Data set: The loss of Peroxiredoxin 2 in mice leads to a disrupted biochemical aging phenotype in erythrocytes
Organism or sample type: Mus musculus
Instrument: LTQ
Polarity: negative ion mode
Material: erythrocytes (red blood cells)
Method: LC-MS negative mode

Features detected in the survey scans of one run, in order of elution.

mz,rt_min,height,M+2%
462.0,1.38,1.5e3,-
346.1,1.39,1.3e4,9
436.9,1.39,3.1e3,-
240.2,1.39,2.6e3,-
397.9,1.39,1.7e3,-
289.2,1.41,3.5e3,-
193.1,1.41,3.3e3,-
376.0,1.41,2.5e3,-
313.2,1.41,2.4e3,-
236.4,1.41,1.6e3,-
302.4,1.41,1.6e3,-
194.1,1.41,7.9e3,-
402.2,1.41,3.9e3,-
233.1,1.41,1.9e3,-
341.0,1.41,1.8e3,-
217.0,1.42,2.7e3,-
160.2,1.42,2.2e3,-
261.1,1.42,1.7e3,-
274.1,1.42,1.7e3,-
270.1,1.43,3.9e3,-
373.0,1.43,2.0e3,-
222.1,1.43,2.0e3,-
320.6,1.43,1.6e3,-
224.2,1.44,1.3e4,-
188.1,1.44,4.0e3,-
174.1,1.44,3.8e3,-
338.8,1.44,2.9e3,-
504.4,1.44,1.8e3,-
377.0,1.44,1.2e4,-
314.7,1.47,1.6e3,-
203.1,1.47,2.3e3,-
178.3,1.48,2.8e3,-
512.3,1.48,1.7e3,-
311.3,1.48,1.5e3,-
325.0,1.49,2.2e3,-
372.8,1.50,2.3e3,-
330.5,1.50,2.2e3,-
492.0,1.50,1.6e3,-
303.1,1.50,5.6e3,-
802.8,1.50,4.8e3,-
